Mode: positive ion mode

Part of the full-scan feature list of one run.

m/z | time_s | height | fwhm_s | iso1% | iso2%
144.983 | 746 | 1.4e1 | 4 | - | -
130.972 | 746 | 1.1e1 | 4 | - | -
556.446 | 747 | 1.2e1 | 5 | - | -
137.971 | 747 | 1.3e1 | 5 | - | -
184.991 | 748 | 4.0e1 | 31 | - | -
186.966 | 748 | 2.7e1 | 4 | - | -
102.506 | 748 | 9.1e0 | 3 | - | -
335.269 | 748 | 2.4e1 | 9 | - | -
141.985 | 749 | 3.4e1 | 7 | - | -
101.509 | 749 | 1.1e1 | 13 | - | -
100.013 | 749 | 1.6e1 | 5 | - | -
140.998 | 750 | 2.7e1 | 9 | - | -
128.955 | 750 | 2.0e1 | 20 | - | -
165.995 | 750 | 1.8e1 | 5 | - | -
145.957 | 750 | 1.3e1 | 3 | - | -
154.998 | 750 | 9.1e0 | 4 | - | -
115.966 | 751 | 3.6e1 | 5 | - | -
522.362 | 751 | 3.6e1 | 6 | - | -
142.992 | 753 | 1.6e1 | 6 | - | -
154.971 | 753 | 1.5e1 | 5 | - | -
115.970 | 754 | 2.8e1 | 15 | - | -
138.983 | 754 | 1.0e1 | 7 | - | -
125.971 | 754 | 9.5e0 | 4 | - | -
158.964 | 754 | 4.5e1 | 7 | - | -
117.961 | 754 | 1.6e1 | 4 | - | -
149.026 | 756 | 2.7e1 | 5 | - | -
149.028 | 756 | 3.3e1 | 8 | - | -
556.451 | 758 | 1.2e1 | 3 | - | -
517.382 | 758 | 1.0e1 | 7 | - | -
130.971 | 758 | 1.6e1 | 5 | - | -
245.884 | 758 | 1.0e1 | 7 | - | -
141.985 | 759 | 2.3e1 | 3 | - | -
469.396 | 759 | 1.0e1 | 5 | - | -
512.416 | 761 | 1.7e1 | 6 | - | -
223.994 | 761 | 1.5e1 | 4 | - | -
157.001 | 761 | 9.7e0 | 5 | - | -
429.333 | 761 | 2.6e1 | 3 | - | -
101.014 | 761 | 9.1e0 | 4 | - | -
141.990 | 762 | 4.1e1 | 5 | - | -
144.989 | 762 | 1.0e1 | 4 | - | -
114.018 | 763 | 1.1e1 | 2 | - | -
110.524 | 763 | 9.1e0 | 7 | - | -
451.365 | 763 | 1.7e1 | 6 | - | -
245.888 | 765 | 1.1e1 | 5 | - | -
452.405 | 765 | 1.0e1 | 4 | - | -
158.967 | 765 | 4.8e1 | 32 | - | -
128.954 | 765 | 1.6e1 | 6 | - | -
313.910 | 765 | 1.0e1 | 2 | - | -
100.962 | 765 | 1.0e1 | 3 | - | -
101.508 | 765 | 9.1e0 | 4 | - | -
138.981 | 766 | 1.1e1 | 5 | - | -
179.000 | 766 | 9.1e0 | 4 | - | -
130.971 | 767 | 1.4e1 | 10 | - | -
241.886 | 767 | 2.2e1 | 5 | - | -
429.323 | 768 | 3.8e1 | 10 | - | -
243.888 | 768 | 2.6e1 | 9 | - | -
115.966 | 769 | 2.7e1 | 9 | - | -
137.968 | 769 | 1.5e1 | 7 | - | -
182.975 | 770 | 3.0e1 | 4 | - | -
130.016 | 770 | 1.0e1 | 6 | - | -
144.986 | 771 | 9.1e0 | 4 | - | -
394.349 | 772 | 1.0e1 | 6 | - | -
143.964 | 773 | 4.5e1 | 8 | - | -
429.333 | 773 | 2.6e1 | 7 | - | -
141.003 | 773 | 2.5e1 | 6 | - | -
408.368 | 773 | 1.6e1 | 3 | - | -
452.381 | 773 | 1.0e1 | 4 | - | -
468.397 | 774 | 1.3e1 | 6 | - | -
114.016 | 774 | 9.1e0 | 6 | - | -
338.273 | 774 | 1.4e1 | 5 | - | -
101.010 | 774 | 1.0e1 | 4 | - | -
115.970 | 775 | 2.5e1 | 20 | - | -
113.966 | 775 | 2.5e1 | 8 | - | -
279.235 | 775 | 1.1e1 | 5 | - | -
429.322 | 775 | 2.5e1 | 4 | - | -
101.072 | 776 | 1.8e1 | 12 | - | -
394.357 | 776 | 1.1e1 | 3 | - | -
142.996 | 776 | 1.5e1 | 2 | - | -
297.250 | 776 | 1.1e1 | 5 | - | -
182.964 | 777 | 2.3e1 | 5 | - | -
509.299 | 777 | 2.2e1 | 5 | - | -
531.278 | 777 | 1.6e1 | 4 | - | -
101.013 | 777 | 1.3e1 | 4 | - | -
385.298 | 778 | 2.7e1 | 14 | - | -
130.974 | 778 | 1.1e1 | 11 | - | -
145.962 | 778 | 1.6e1 | 5 | - | -
424.369 | 779 | 1.4e1 | 8 | - | -
117.966 | 779 | 1.4e1 | 5 | - | -
100.016 | 780 | 1.3e1 | 14 | - | -
137.966 | 780 | 1.3e1 | 6 | - | -
491.286 | 780 | 1.2e1 | 5 | - | -
659.372 | 780 | 1.0e1 | 4 | - | -
407.341 | 780 | 9.4e0 | 4 | - | -
531.415 | 781 | 2.2e1 | 3 | - | -
873.519 | 781 | 1.7e1 | 4 | - | -
570.457 | 781 | 1.0e1 | 3 | - | -
465.230 | 781 | 1.1e1 | 3 | - | -
895.522 | 781 | 9.1e0 | 5 | - | -
313.912 | 782 | 1.3e1 | 8 | - | -
156.997 | 782 | 1.3e1 | 4 | - | -
